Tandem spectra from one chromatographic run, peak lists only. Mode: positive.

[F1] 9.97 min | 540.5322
MZ:
108.0906; 114.0923; 168.0742; 242.2468; 252.2866; 254.2830; 256.2592; 264.2761; 270.2843; 281.2834; 282.0473; 282.2797; 283.2639; 283.2836; 284.3002; 299.3158; 303.3133; 311.2921; 477.3398; 479.3307; 520.5095; 521.5228; 522.5201; 523.5129; 537.6407; 538.2701; 538.5115; 540.5386
Relative intensity:
102; 129; 119; 299; 119; 95; 163; 129; 309; 92; 95; 258; 184; 275; 153; 217; 95; 109; 105; 133; 221; 279; 530; 116; 102; 99; 557; 999

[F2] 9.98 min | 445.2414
MZ:
125.1314; 133.0871; 165.0884; 228.2064; 259.0793; 307.1811; 354.2274; 399.2378; 401.2442; 429.4068; 443.3325; 445.2438
Relative intensity:
49; 64; 62; 38; 75; 70; 36; 164; 30; 45; 383; 999

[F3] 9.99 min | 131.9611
MZ:
86.0957; 121.9661; 131.9593
Relative intensity:
81; 999; 147

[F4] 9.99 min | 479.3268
MZ:
98.9821; 102.9975; 116.9962; 124.9400; 223.1151; 254.2428; 267.1646; 283.2650; 307.1179; 311.1379; 312.1283; 368.3492; 389.4126; 429.2797; 430.3487; 435.3543; 462.3864; 476.3148; 476.3906; 477.1853; 477.5289; 479.3219
Relative intensity:
114; 64; 45; 114; 45; 35; 69; 38; 38; 94; 35; 35; 53; 29; 36; 36; 69; 49; 54; 31; 29; 999

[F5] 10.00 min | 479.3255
MZ:
98.9843; 113.1336; 225.1469; 228.2053; 243.0953; 267.1648; 432.3460; 437.3583; 459.3444; 476.1663; 476.3028; 476.5818; 476.9299; 477.2928; 477.3598; 477.4043; 479.3212
Relative intensity:
407; 40; 44; 42; 57; 46; 63; 44; 67; 34; 46; 76; 34; 78; 55; 112; 999

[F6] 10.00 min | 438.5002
MZ:
85.1030; 87.0433; 90.9766; 98.9836; 99.9887; 100.9893; 116.9928; 162.1329; 191.1067; 203.1253; 216.1521; 217.9335; 227.1917; 239.1498; 242.2777; 256.2077; 258.1287; 268.2013; 311.2478; 379.8917; 401.0208; 419.3647; 436.4015; 438.5029
Relative intensity:
25; 23; 37; 999; 30; 30; 37; 44; 37; 35; 59; 26; 40; 35; 28; 31; 27; 22; 36; 42; 35; 31; 130; 374

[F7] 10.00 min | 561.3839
MZ:
97.1026; 123.1179; 125.1324; 133.0847; 137.0594; 145.1000; 195.0393; 196.0463; 247.2369; 253.2695; 264.2697; 266.2504; 282.2923; 307.2004; 309.2513; 399.2209; 480.3189; 500.4184; 515.3224; 519.2782; 528.5127; 544.9168; 546.5252; 558.4200; 559.3809; 559.4442; 559.5228; 561.3847
Relative intensity:
55; 61; 53; 53; 44; 53; 216; 61; 61; 55; 285; 49; 76; 57; 49; 51; 53; 49; 85; 59; 74; 72; 194; 91; 999; 89; 165; 494

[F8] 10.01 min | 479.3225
MZ:
98.9837; 124.9324; 180.0139; 267.1674; 271.1978; 283.2641; 301.1441; 311.1401; 312.1292; 315.1507; 403.8371; 410.2718; 435.3636; 437.3596; 439.3508; 454.9780; 461.2716; 465.3740; 476.3592; 477.3191; 477.4062; 477.4629; 479.3249
Relative intensity:
134; 42; 27; 43; 23; 24; 28; 43; 23; 54; 26; 26; 53; 48; 32; 23; 24; 24; 32; 22; 40; 23; 999

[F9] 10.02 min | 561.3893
MZ:
95.0844; 144.1009; 145.0989; 175.1007; 195.0424; 252.2645; 259.2370; 264.2664; 265.2647; 281.2844; 298.2687; 310.1825; 310.3144; 399.2496; 406.9790; 411.2704; 439.7414; 457.2903; 473.2633; 513.3765; 515.3236; 517.3768; 522.4711; 528.5154; 546.5373; 557.5184; 559.3836; 559.5140
Relative intensity:
30; 77; 42; 32; 201; 39; 44; 310; 50; 54; 30; 39; 28; 50; 54; 65; 44; 45; 42; 32; 129; 59; 34; 35; 131; 28; 999; 126

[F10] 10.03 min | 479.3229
MZ:
98.9842; 123.1171; 203.1100; 217.1327; 217.1895; 222.1236; 250.1398; 269.1805; 283.1644; 309.1938; 311.1341; 311.3003; 435.3632; 437.3604; 462.3873; 464.3875; 472.1884; 476.3637; 476.5410; 477.2567; 477.3258; 477.4036; 479.3253
Relative intensity:
287; 44; 41; 65; 74; 46; 50; 52; 33; 67; 159; 30; 78; 39; 35; 35; 37; 39; 31; 35; 41; 37; 999

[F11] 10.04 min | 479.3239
MZ:
76.0095; 83.0858; 98.9852; 124.9342; 206.1239; 240.2742; 267.1695; 268.1743; 283.1839; 283.2623; 311.1356; 382.3684; 400.9368; 435.3756; 464.3817; 477.4291; 479.3232
Relative intensity:
75; 85; 160; 43; 49; 37; 112; 55; 45; 37; 95; 35; 49; 93; 34; 108; 999

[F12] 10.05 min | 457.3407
MZ:
187.1480; 198.0673; 203.0774; 212.2395; 305.1588; 353.2330; 410.3730; 411.2594; 421.3494; 451.3557; 454.4430; 455.3341
Relative intensity:
488; 999; 465; 488; 418; 488; 395; 628; 651; 511; 372; 860

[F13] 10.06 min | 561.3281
MZ:
128.0726; 131.0693; 145.1002; 175.1472; 199.1448; 204.1277; 242.2821; 264.2719; 282.2736; 299.3025; 310.3037; 327.3268; 328.3396; 381.2960; 459.2804; 480.0880; 504.0636; 515.3180; 516.4489; 522.3817; 547.3454; 558.4768; 558.5256; 559.1688; 559.3789; 559.5270; 559.5969; 561.3214
Relative intensity:
72; 57; 50; 50; 70; 44; 50; 195; 108; 50; 46; 44; 44; 48; 50; 79; 57; 151; 46; 57; 44; 68; 64; 57; 999; 165; 44; 997

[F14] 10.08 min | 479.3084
MZ:
89.0568; 98.9825; 116.9942; 124.9375; 158.9576; 161.1280; 177.1254; 184.8916; 214.9438; 267.1726; 268.1732; 297.1911; 311.2939; 313.1328; 334.2569; 435.3317; 436.3582; 437.3838; 459.2602; 476.4120
Relative intensity:
225; 999; 183; 183; 175; 250; 150; 208; 216; 216; 200; 166; 275; 141; 350; 150; 141; 175; 133; 208

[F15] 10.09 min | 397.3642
MZ:
102.0547; 121.0630; 147.1131; 151.1515; 159.0879; 161.1287; 169.0781; 173.1061; 185.0438; 186.1147; 187.1260; 187.1876; 299.0928; 355.2440; 383.3390; 395.1051; 395.2075; 397.3596
Relative intensity:
88; 85; 73; 91; 55; 85; 79; 79; 58; 73; 122; 55; 64; 94; 52; 61; 161; 999

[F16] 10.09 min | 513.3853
MZ:
133.0853; 147.0438; 158.0856; 161.0491; 163.1478; 189.0905; 219.2096; 260.1647; 311.2768; 315.2856; 466.4093; 469.3135; 493.5100; 510.4116; 510.4955; 511.2565; 513.3864
Relative intensity:
246; 385; 344; 237; 197; 279; 139; 180; 270; 237; 221; 156; 246; 221; 147; 164; 999

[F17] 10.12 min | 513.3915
MZ:
99.0779; 101.0607; 130.0852; 133.0867; 147.0391; 157.1238; 176.9659; 200.0676; 219.2127; 254.2440; 283.2595; 284.2904; 300.2612; 302.2523; 310.3422; 412.3328; 415.4137; 457.3499; 466.2296; 475.4463; 476.4289; 510.3743; 510.5052; 511.3623; 511.4141; 511.4484; 511.5204; 513.3918
Relative intensity:
86; 61; 67; 107; 256; 67; 59; 46; 59; 57; 132; 46; 73; 65; 57; 84; 50; 44; 44; 48; 46; 90; 73; 185; 82; 52; 55; 999

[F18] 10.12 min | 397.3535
MZ:
111.1216; 172.1036; 174.1151; 175.9752; 186.1180; 187.1238; 211.1160; 294.1886; 311.2988; 348.9536; 353.2217; 377.2893; 378.4116; 395.1587; 395.3732; 397.3581
Relative intensity:
103; 55; 89; 66; 138; 112; 57; 57; 63; 103; 100; 55; 66; 146; 63; 999

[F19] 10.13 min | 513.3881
MZ:
95.0848; 111.0805; 123.1153; 124.1153; 147.0414; 148.0423; 155.1410; 183.2087; 228.2269; 235.0567; 259.1774; 265.2533; 269.0058; 278.1955; 301.3199; 310.0214; 383.2644; 412.3168; 441.7945; 457.3393; 475.4447; 499.4249; 510.3073; 510.3774; 510.4979; 511.4032; 513.3881
Relative intensity:
107; 78; 89; 89; 370; 70; 107; 59; 67; 104; 100; 70; 81; 137; 111; 111; 63; 118; 63; 96; 111; 96; 81; 107; 59; 67; 999

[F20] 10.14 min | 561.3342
MZ:
123.0821; 124.0894; 125.0845; 131.0686; 133.1026; 137.1301; 237.1617; 255.2067; 279.2097; 310.3063; 319.1362; 324.2311; 423.2801; 469.3439; 497.2900; 515.3221; 516.1874; 516.2790; 520.1821; 522.4022; 543.4615; 546.5156; 558.5027; 559.0095; 559.2927; 559.3823; 559.5153; 561.3271
Relative intensity:
44; 41; 41; 29; 48; 25; 29; 33; 23; 36; 27; 32; 44; 26; 29; 163; 23; 42; 23; 29; 38; 33; 36; 25; 26; 999; 167; 918

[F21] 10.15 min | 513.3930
MZ:
85.0258; 99.0855; 112.0726; 147.0356; 165.1165; 188.1073; 211.0836; 215.1692; 245.0490; 256.2617; 265.2584; 273.7966; 274.2691; 280.2021; 363.2405; 375.2436; 411.2672; 411.3399; 427.2632; 453.2563; 467.3393; 493.3787; 510.3792; 510.4180; 511.2499; 511.4088; 511.4459; 513.3867
Relative intensity:
189; 130; 162; 140; 216; 173; 113; 194; 119; 140; 130; 146; 113; 167; 108; 113; 113; 232; 146; 151; 146; 130; 248; 313; 130; 211; 151; 999

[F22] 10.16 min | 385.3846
MZ:
85.0992; 109.1054; 135.1199; 173.1064; 201.1624; 286.1937; 296.3361; 341.1869; 383.2778; 383.4369
Relative intensity:
247; 662; 441; 221; 247; 260; 208; 765; 999; 337

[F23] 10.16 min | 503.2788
MZ:
191.1300; 251.0820; 295.2022; 311.1823; 353.2247; 355.3382; 356.1918; 399.2345; 425.4717; 457.2851; 458.2795; 459.3428; 499.4562; 500.3647; 500.4254; 501.3697; 501.4552; 503.2849
Relative intensity:
52; 52; 44; 40; 54; 69; 32; 55; 61; 83; 38; 32; 63; 32; 55; 180; 65; 999

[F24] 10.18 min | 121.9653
MZ:
98.9491; 109.0499; 121.9655
Relative intensity:
28; 42; 999

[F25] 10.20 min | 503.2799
MZ:
137.1317; 177.1099; 242.2868; 260.1244; 290.1880; 305.1203; 344.1547; 350.2935; 357.1888; 399.2296; 434.1904; 457.2125; 457.2796; 458.2875; 484.4085; 500.3620; 500.4775; 501.2412; 501.3289; 501.4088; 501.5197; 503.2830
Relative intensity:
51; 34; 53; 58; 51; 45; 41; 47; 45; 75; 34; 58; 213; 100; 49; 58; 92; 53; 135; 90; 34; 999

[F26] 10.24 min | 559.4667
MZ:
105.0684; 119.0880; 147.1186; 151.1528; 163.1135; 165.0947; 166.0922; 174.1390; 218.0812; 245.2165; 263.2368; 264.1822; 279.2323; 283.2613; 399.2348; 429.3784; 457.2809; 504.2968; 505.3804; 515.2693; 515.3216; 516.3249; 519.4655; 527.4738; 540.4209; 557.4032; 557.4689; 557.5475
Relative intensity:
579; 438; 561; 403; 666; 894; 841; 420; 456; 420; 613; 473; 473; 315; 456; 438; 999; 491; 403; 403; 473; 386; 438; 333; 350; 736; 543; 386

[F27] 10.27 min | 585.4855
MZ:
133.1020; 148.1190; 160.0368; 187.1484; 268.1506; 283.2683; 297.2042; 297.2753; 311.3124; 329.2334; 347.1976; 371.2325; 425.3326; 522.5157; 537.5292; 547.5015; 558.0294; 564.6617; 581.6843; 582.4545; 583.2175; 583.4747; 583.6208; 583.8886; 585.4815
Relative intensity:
106; 87; 46; 74; 74; 205; 46; 44; 44; 90; 57; 55; 55; 68; 44; 49; 63; 71; 60; 128; 49; 90; 82; 71; 999

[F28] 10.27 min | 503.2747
MZ:
211.1312; 295.0741; 305.1591; 399.2413; 411.2712; 431.3400; 457.2762; 467.0309; 483.4570; 501.2858; 501.3672; 501.4354
Relative intensity:
154; 191; 182; 263; 291; 236; 836; 182; 191; 236; 999; 454

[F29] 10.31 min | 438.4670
MZ:
83.0872; 85.1016; 87.0435; 98.9830; 199.1690; 203.1269; 245.0702; 320.1809; 423.2466; 434.3715; 436.3915; 438.4698
Relative intensity:
112; 237; 99; 999; 148; 76; 148; 81; 76; 108; 457; 703

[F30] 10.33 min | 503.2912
MZ:
256.2337; 411.2675; 431.3488; 437.9382; 438.2010; 457.2825; 458.2790; 498.4644; 500.3623; 500.7830; 501.3088; 501.3531
Relative intensity:
256; 186; 279; 209; 290; 999; 209; 279; 267; 302; 360; 558

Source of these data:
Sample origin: Homo sapiens
Acquired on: maXis impact HD
Preparation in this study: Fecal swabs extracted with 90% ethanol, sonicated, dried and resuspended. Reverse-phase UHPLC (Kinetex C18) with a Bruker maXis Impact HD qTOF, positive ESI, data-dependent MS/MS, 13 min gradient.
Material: stool (fecal swab)
Method: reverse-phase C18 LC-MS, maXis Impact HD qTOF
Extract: 90% ethanol-water
Study: American Gut Phase 1 - Metabolomics
